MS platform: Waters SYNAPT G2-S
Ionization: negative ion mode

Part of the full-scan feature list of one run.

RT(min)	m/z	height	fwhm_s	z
4.58	203.082	2.7e2	21	-
4.61	254.101	3.2e3	6	1
4.61	316.071	1.5e3	6	-
4.61	295.130	1.0e3	9	-
4.61	441.180	4.3e2	6	-
4.61	379.143	4.2e2	8	-
4.61	541.029	3.9e2	12	-
4.61	266.122	3.7e2	6	-
4.61	579.116	3.2e2	25	-
4.61	463.203	2.9e2	6	-
4.61	346.132	2.6e2	9	-
4.61	289.002	2.4e2	35	-
4.63	465.197	9.3e2	5	-
4.63	461.203	8.2e2	5	-
4.63	345.228	4.8e2	7	-
4.63	443.192	3.7e2	8	-
4.63	425.183	3.0e2	10	-
4.63	255.123	2.2e2	7	-
4.64	285.170	1.5e3	4	-
4.64	433.207	1.5e3	6	-
4.64	286.170	5.0e2	7	-
4.64	185.119	4.9e2	4	-
4.64	179.071	4.3e2	8	-
4.64	397.151	3.8e2	5	-
4.66	419.100	2.1e3	6	1
4.66	219.139	2.0e3	5	-
4.66	331.116	1.1e3	5	1
4.66	121.066	4.7e2	3	-
4.66	165.092	4.2e2	4	-
4.66	223.061	3.5e2	4	-
4.66	526.045	3.4e2	9	-
4.66	335.148	3.1e2	6	-
4.66	313.164	2.4e2	10	-
4.68	563.178	2.9e3	5	1
4.68	514.235	2.5e3	8	1
4.68	419.098	1.9e3	6	1
4.68	137.097	9.8e2	5	-
4.68	357.138	6.5e2	6	-
4.68	207.066	3.5e2	11	-
4.68	245.141	3.4e2	13	-
4.68	558.141	3.3e2	18	-
4.68	135.044	2.8e2	5	-
4.68	483.224	2.3e2	11	-
4.70	243.102	2.5e3	4	-
4.70	247.059	2.1e3	5	-
4.70	282.134	1.7e3	6	-
4.70	329.101	9.9e2	4	1
4.70	181.087	6.0e2	5	-
4.70	309.030	4.5e2	4	-
4.70	179.108	3.1e2	5	-
4.70	213.113	3.1e2	15	-
4.70	429.177	2.9e2	22	-
4.70	351.017	2.6e2	12	-
4.71	387.201	2.8e3	6	-
4.71	184.098	1.7e3	4	-
4.71	199.097	1.4e3	7	1
4.71	389.145	1.3e3	9	-
4.71	201.113	8.0e2	4	-
4.71	513.233	5.5e2	5	-
4.71	245.138	3.8e2	9	-
4.71	299.149	2.5e2	26	-
4.73	383.171	1.9e3	7	1
4.73	363.166	1.3e3	7	-
4.73	256.156	6.8e2	4	-
4.73	238.108	6.4e2	5	-
4.73	525.268	5.9e2	7	-
4.73	375.165	4.6e2	9	-
4.73	972.933	4.5e2	7	2
4.73	380.178	4.2e2	7	-
4.73	275.092	4.1e2	6	-
4.73	343.214	2.7e2	7	-
4.73	421.152	2.3e2	14	-
4.73	151.112	2.2e2	8	-
4.75	198.113	1.9e3	6	1
4.75	265.144	1.2e3	6	1
4.75	279.135	7.6e2	3	-
4.75	405.176	7.2e2	7	-
4.75	645.348	4.7e2	8	-
4.75	525.275	4.1e2	12	-
4.75	253.051	4.0e2	9	-
4.75	193.035	3.9e2	9	-
4.75	305.022	3.0e2	6	-
4.76	361.186	1.3e3	7	1
4.76	174.956	1.1e3	13	-
4.76	253.144	7.5e2	5	-
4.76	269.139	5.7e2	11	-
4.76	463.184	3.9e2	11	-
4.76	333.133	2.6e2	5	-
4.76	477.102	2.3e2	18	-
4.79	377.197	2.6e3	6	-
4.79	385.187	2.5e3	8	1
4.79	316.121	4.9e2	5	-
4.79	200.128	4.4e2	6	-
4.79	255.160	4.2e2	13	-
4.79	431.225	3.0e2	11	-
4.79	357.119	2.3e2	5	-
4.81	488.159	3.7e3	6	1
4.81	347.171	3.1e3	5	1
4.81	359.117	1.1e3	6	-
4.81	475.087	7.3e2	11	1
4.81	271.155	7.1e2	11	-
4.81	343.084	4.6e2	7	-
4.81	381.009	4.4e2	8	-
4.81	648.299	3.8e2	5	-
4.81	447.128	3.3e2	10	-
4.81	421.111	2.7e2	5	-
4.81	259.028	2.4e2	16	-
4.83	321.155	1.3e3	7	-
4.83	347.207	6.2e2	7	-
4.83	508.221	3.9e2	17	-
4.83	254.100	3.5e2	5	-
4.83	332.061	3.0e2	4	-
4.83	337.126	2.4e2	11	-
4.84	560.307	1.3e3	4	-
4.84	284.149	9.3e2	5	-
4.84	582.290	8.1e2	4	-
4.84	234.974	6.2e2	20	-
4.84	301.148	5.9e2	3	-
4.84	254.139	5.8e2	8	-
4.84	473.147	5.5e2	4	-
4.84	431.231	4.7e2	14	-
4.84	471.164	4.4e2	4	-
4.84	473.113	3.8e2	7	-
4.84	301.001	2.4e2	18	-
4.84	493.129	2.4e2	8	-
4.86	433.207	3.1e3	5	1
4.86	457.142	2.4e3	4	-
4.86	638.267	1.7e3	4	-
4.86	785.336	1.6e3	4	-
4.86	395.169	1.3e3	5	-
4.86	210.077	1.2e3	5	-
4.86	439.160	1.1e3	5	1
4.86	409.163	9.2e2	4	-
4.86	411.166	7.8e2	4	-
4.86	474.123	7.7e2	4	1
4.86	831.331	6.9e2	4	-
4.86	285.170	6.5e2	5	-
4.86	179.055	6.2e2	5	-
4.86	119.034	5.8e2	4	-
4.86	391.197	5.1e2	10	-
4.86	513.234	4.7e2	5	-
4.86	101.023	4.7e2	7	-
4.86	503.144	4.6e2	5	-
4.86	463.156	3.7e2	5	-
4.86	161.045	3.4e2	7	-
4.86	253.017	3.1e2	18	-
4.86	479.198	2.7e2	13	-
4.86	187.097	2.7e2	13	-
4.86	449.110	2.2e2	13	-
4.88	425.181	4.2e3	4	1
4.88	323.160	1.3e3	4	-
4.88	242.139	8.8e2	5	-
4.88	509.162	7.0e2	5	-
4.88	637.324	3.8e2	4	-
4.88	169.086	3.5e2	6	-
4.90	331.113	5.4e2	5	-
4.90	493.145	5.1e2	6	-
4.90	405.213	5.1e2	5	-
4.90	472.164	3.8e2	11	1
4.90	695.177	3.5e2	44	1
4.90	493.169	2.5e2	4	-
4.91	273.170	2.3e3	6	-
4.91	219.138	8.7e2	5	-
4.91	247.059	7.6e2	4	-
4.91	299.056	2.4e2	6	-
4.93	240.124	3.1e3	6	-
4.93	243.123	2.9e3	6	-
4.93	444.187	9.1e2	6	-
4.93	371.134	8.7e2	5	-
4.93	365.018	7.8e2	43	-
4.93	459.094	7.3e2	12	-
4.93	265.105	6.1e2	5	-
4.93	389.124	5.8e2	6	-
4.93	204.066	5.6e2	6	-
4.93	355.139	4.6e2	4	-
4.93	283.061	2.8e2	8	-
4.95	361.150	3.6e3	5	1
4.95	221.079	3.6e3	6	1
4.95	429.212	1.4e3	7	1
4.95	221.118	8.8e2	8	-
4.95	417.213	6.7e2	6	-
4.95	288.127	6.2e2	6	-
4.95	237.052	6.0e2	6	-
4.95	245.042	5.5e2	8	-
4.95	385.150	5.2e2	5	-
4.95	203.069	4.8e2	7	-
4.95	123.045	4.7e2	5	-
4.95	369.154	3.7e2	5	-
4.95	199.133	3.4e2	7	-
4.95	527.032	3.3e2	12	-
4.95	137.096	2.4e2	7	-
4.98	223.060	2.7e3	6	-
4.98	199.097	2.5e3	6	-
4.98	391.103	1.2e3	6	-
4.98	283.049	7.9e2	6	-
4.98	455.191	6.0e2	6	-
4.98	179.070	4.3e2	5	-
4.98	135.081	3.9e2	6	-
4.98	267.123	2.6e2	12	-
4.98	437.144	2.3e2	10	-
4.99	385.186	3.6e3	6	1
4.99	268.155	2.7e3	6	1
4.99	381.227	9.7e2	5	-
4.99	246.077	4.2e2	7	-
4.99	351.012	3.8e2	18	-
4.99	261.101	3.7e2	6	-
4.99	663.265	3.6e2	6	-
4.99	218.082	2.6e2	8	-
5.01	215.107	2.5e3	6	1
5.01	327.084	1.2e3	7	-
5.01	759.252	5.1e2	6	-
5.03	409.147	1.3e3	5	1
5.03	227.107	1.3e3	5	-
5.03	245.118	1.3e3	3	-
5.03	483.105	9.8e2	6	1
5.03	331.117	6.5e2	10	-
5.03	359.170	5.8e2	6	-
5.03	456.160	5.0e2	10	-
5.03	505.087	3.6e2	7	-
5.03	251.129	3.3e2	7	-
5.03	309.098	2.6e2	10	-
5.03	315.180	2.5e2	6	-
5.03	376.144	2.3e2	7	-
5.04	284.150	2.8e3	5	-
5.04	393.159	6.8e2	6	-
5.04	286.166	6.3e2	7	1
5.04	285.134	5.3e2	4	-
5.04	276.088	4.5e2	6	-
5.04	407.190	3.7e2	7	-
5.04	265.108	3.1e2	7	-
5.04	307.073	2.8e2	6	-
5.06	323.136	1.5e3	5	-
5.06	457.077	1.1e3	7	1
5.06	324.142	7.4e2	4	-
5.06	607.130	7.1e2	26	1
5.06	583.260	6.0e2	5	-
5.06	197.082	5.7e2	4	-
5.06	525.269	4.8e2	5	-
5.06	219.063	4.2e2	4	-
5.06	387.000	3.5e2	25	-
5.06	343.213	2.8e2	6	-
5.06	474.089	2.7e2	7	-
5.06	242.085	2.2e2	4	-
5.08	288.180	9.7e2	5	-
5.08	236.092	6.5e2	53	-
5.08	427.198	6.0e2	7	-
5.08	373.095	5.9e2	7	-
5.08	629.263	5.8e2	8	-
5.08	255.159	3.4e2	5	-
5.08	153.091	2.8e2	6	-
5.08	355.138	2.6e2	5	-
5.08	146.961	2.5e2	22	-
5.10	521.128	6.2e2	9	-
5.10	258.990	2.9e2	13	-
5.10	332.119	2.3e2	10	-
5.11	461.070	1.1e3	10	1
5.11	553.193	9.7e2	6	-
5.11	201.113	5.2e2	6	-
5.11	130.966	5.1e2	61	-
5.11	425.144	5.1e2	9	1
5.11	503.158	5.0e2	6	-
5.11	425.180	5.0e2	7	-
5.11	381.156	4.9e2	9	-
5.11	225.113	4.0e2	5	-
5.11	206.081	3.9e2	7	-
5.11	788.270	3.4e2	5	-
5.11	483.055	3.0e2	9	-
5.11	197.118	2.6e2	17	-
5.11	950.941	2.5e2	8	2
5.13	265.144	2.6e3	9	-
5.13	461.073	1.1e3	10	1
5.13	289.165	6.8e2	10	-
5.13	402.994	4.3e2	6	-
5.13	403.161	3.4e2	9	-
5.13	333.156	3.2e2	7	-
5.13	207.010	2.7e2	9	-
5.13	279.082	2.4e2	8	-
5.16	379.143	2.6e3	9	1
5.16	305.062	3.9e2	5	-
5.16	333.131	3.3e2	12	-
5.16	333.091	2.4e2	9	-
5.18	451.159	1.9e3	7	1
5.18	448.219	1.7e3	5	-
5.18	1022.956	1.4e3	10	2
5.18	361.187	1.3e3	6	1
5.18	193.035	1.1e3	11	-
5.18	273.171	7.6e2	10	-
5.18	271.117	6.0e2	5	-
5.18	157.123	4.6e2	5	-
5.18	243.159	4.2e2	7	-
5.18	1034.447	3.8e2	9	-
5.18	357.153	3.4e2	11	-
5.18	519.149	3.1e2	8	-
5.18	547.021	2.9e2	11	-
5.18	477.137	2.7e2	8	-
5.18	382.016	2.2e2	13	-
5.19	199.097	1.9e3	7	-
5.19	221.079	1.4e3	6	-
5.19	347.207	7.9e2	11	-
5.19	240.124	4.8e2	6	-
5.19	375.167	4.7e2	7	-
5.19	513.128	4.3e2	6	-
5.19	520.183	3.8e2	4	-
5.19	295.157	3.4e2	8	-
5.19	411.202	3.0e2	12	-
5.19	397.150	2.2e2	24	-
5.21	269.045	3.8e3	28	-
5.21	483.177	2.5e3	6	1
5.21	391.197	2.3e3	5	1
5.21	443.192	1.9e3	6	1
5.21	200.129	1.2e3	4	-
5.21	157.087	1.1e3	5	-
5.21	196.097	8.4e2	5	-
5.21	440.169	5.0e2	5	-
5.21	266.148	4.9e2	4	-
5.21	295.153	4.6e2	10	-
5.21	395.173	3.9e2	3	-
5.21	371.171	3.6e2	4	-
5.23	320.154	7.1e2	4	-
5.23	457.159	2.9e2	10	-
5.23	459.185	2.5e2	9	-
5.24	329.027	4.8e2	8	-
5.24	411.169	4.4e2	6	-
5.24	526.045	3.4e2	9	-
5.24	445.080	2.3e2	10	-
5.26	284.150	2.8e3	5	1
5.26	355.139	2.5e3	5	1
5.26	435.223	1.1e3	6	1
5.26	334.133	1.1e3	6	1
5.26	429.212	6.7e2	11	1
5.26	269.139	6.2e2	7	-
5.26	188.984	3.3e2	8	-
5.26	824.490	3.1e2	4	-
5.26	299.186	2.8e2	9	-
5.26	389.180	2.4e2	10	-
5.28	373.186	1.5e3	5	1
5.28	399.165	4.4e2	5	-
5.28	487.091	3.4e2	5	-
5.30	1058.474	4.3e3	10	2
5.30	256.155	1.5e3	5	-
5.30	245.139	1.4e3	6	-
5.30	270.134	7.8e2	7	1
5.30	475.087	7.1e2	9	-
5.30	351.000	6.1e2	17	-
5.30	1080.964	3.1e2	9	-
5.31	473.146	3.3e3	6	1
5.31	339.108	1.1e3	6	-
5.31	1069.463	8.2e2	8	2
5.31	459.222	8.0e2	5	-
5.31	270.049	6.7e2	20	-
5.31	282.135	4.5e2	6	-
5.31	495.127	4.4e2	6	-
5.31	1077.951	4.0e2	6	-
5.31	215.001	3.8e2	6	-
5.31	475.093	3.8e2	7	-
5.31	417.213	3.6e2	18	-
5.34	266.140	3.0e3	5	1
5.34	263.129	9.9e2	8	-
5.34	259.098	7.8e2	6	-
5.34	381.228	7.1e2	7	-
5.36	254.101	1.3e3	7	-
5.36	271.116	8.5e2	4	-
5.36	255.160	5.3e2	6	-
5.36	607.136	4.2e2	9	-
5.36	345.157	3.0e2	6	-
5.36	199.133	2.3e2	13	-
5.38	433.115	1.4e3	6	1
5.38	157.123	5.9e2	4	-
5.38	142.123	4.7e2	6	-
5.38	343.141	3.8e2	5	-
5.38	376.142	2.8e2	11	-
5.39	323.196	7.0e2	4	-
5.39	299.056	6.5e2	9	-
5.39	827.172	3.0e2	8	1
5.39	527.037	2.5e2	20	-
5.41	191.144	7.6e2	4	-
5.41	321.039	5.4e2	4	-
5.41	171.102	4.0e2	21	-
5.41	155.024	3.8e2	27	-
5.41	273.077	3.7e2	6	-
5.41	637.137	3.4e2	14	-
5.41	145.931	2.4e2	34	-
5.43	201.113	3.8e3	5	-
5.43	473.073	3.2e3	6	1
5.43	297.040	1.5e3	6	1
5.43	449.110	1.3e3	7	1
5.43	154.022	1.2e3	74	-
5.43	495.056	6.7e2	5	-
5.43	281.141	4.9e2	8	-
5.43	637.145	3.4e2	25	-
5.44	439.161	2.7e3	7	-
5.44	283.050	1.3e3	4	-
5.44	456.158	1.2e3	27	1
5.44	237.053	7.7e2	5	-
5.44	289.068	5.9e2	7	-
5.44	461.144	5.6e2	5	-
5.44	311.150	5.5e2	7	-
5.44	447.133	2.2e2	7	-
5.46	371.081	3.1e3	6	-
5.46	473.146	2.9e3	7	1
